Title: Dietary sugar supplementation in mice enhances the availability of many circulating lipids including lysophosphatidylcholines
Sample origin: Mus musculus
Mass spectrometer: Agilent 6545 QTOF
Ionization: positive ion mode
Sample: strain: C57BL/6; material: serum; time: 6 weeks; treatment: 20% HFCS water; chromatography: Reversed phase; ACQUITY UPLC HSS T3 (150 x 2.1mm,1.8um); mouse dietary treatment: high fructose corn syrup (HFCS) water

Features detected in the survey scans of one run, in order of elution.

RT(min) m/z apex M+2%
19.74 744.5 3.6e2 -
19.75 848.6 1.7e3 25
19.75 897.8 1.0e3 -
19.75 630.6 4.7e2 -
19.75 780.6 3.9e2 -
19.75 892.6 3.3e2 -
19.75 440.4 3.3e2 -
19.76 758.6 8.4e2 -
19.76 900.7 8.3e2 -
19.76 911.8 5.5e2 -
19.76 788.6 5.3e2 -
19.76 648.6 5.3e2 -
19.77 792.7 1.6e3 -
19.77 767.6 3.7e2 -
19.77 836.7 3.7e2 -
19.78 766.7 8.6e2 -
19.78 874.6 5.1e2 -
19.78 890.6 4.6e2 -
19.79 822.6 8.2e2 -
19.80 871.8 6.6e2 -
19.80 891.6 5.3e2 -
19.80 816.7 4.3e2 -
19.81 838.7 4.4e2 -
19.81 313.3 5.0e2 -
19.81 885.8 4.4e2 -
19.82 612.6 2.1e3 -
19.82 430.4 6.5e2 -
19.84 633.5 1.0e3 -
19.84 429.4 8.5e2 -
19.84 788.6 4.2e2 -
19.85 577.5 7.2e2 -
19.85 741.5 6.7e2 -
19.86 667.5 4.8e2 -
19.86 596.5 3.6e2 -
19.87 529.5 5.7e2 -
19.87 242.9 3.7e2 -
19.87 748.5 3.5e2 -
19.87 603.5 3.4e2 -
19.88 684.2 8.9e2 -
19.88 686.2 5.5e2 -
19.89 620.6 7.1e2 -
19.91 659.5 1.7e3 -
19.91 634.6 5.0e2 -
19.91 339.3 1.6e3 -
19.92 603.5 9.7e2 -
19.93 621.6 3.8e2 -
19.94 640.6 7.5e2 -
19.96 616.6 1.0e3 -
19.96 642.6 6.2e2 -
19.96 484.4 3.7e2 -
19.96 813.7 4.8e2 -
19.97 594.6 8.5e2 -
19.98 599.4 7.8e2 -
19.98 810.7 4.5e2 -
19.98 589.5 4.2e2 -
19.98 824.7 3.4e2 -
19.99 572.4 8.1e2 -
20.00 575.5 1.8e3 -
20.00 150.1 8.9e2 -
20.00 620.6 4.7e2 -
20.00 892.5 4.4e2 -
20.00 632.6 3.8e2 -
20.01 205.1 2.0e3 -
20.01 801.7 1.9e3 18
20.01 618.6 1.1e3 -
20.01 823.7 5.3e2 -
20.01 617.6 3.3e2 -
20.01 604.6 5.4e2 -
20.01 590.5 4.5e2 -
20.05 736.6 5.1e2 -
20.05 370.4 4.1e2 -
20.06 664.5 3.8e2 -
20.06 558.5 7.8e2 -
20.06 529.5 4.4e2 -
20.06 220.9 4.4e2 -
20.08 288.9 4.1e2 -
20.09 563.4 1.7e3 -
20.09 559.5 3.5e2 -
20.11 369.4 1.4e3 -
20.11 678.6 7.0e2 -
20.11 646.6 6.1e2 -
20.11 628.6 5.7e2 -
20.11 647.6 4.3e2 -
20.11 668.6 1.4e3 -
20.11 733.7 4.0e2 -
20.11 613.5 3.8e2 -
20.14 741.5 4.3e2 -
20.15 786.6 3.5e2 -
20.17 242.9 3.7e2 -
20.18 484.4 3.6e2 -
20.19 283.3 7.1e2 -
20.23 704.5 4.5e2 -
20.24 836.6 5.3e2 -
20.24 885.8 3.5e2 -
20.25 780.7 3.6e2 -
20.25 852.7 5.7e2 -
20.25 888.7 3.4e2 -
20.25 748.5 3.4e2 -
20.30 284.3 4.0e2 -
20.30 484.4 4.3e2 -
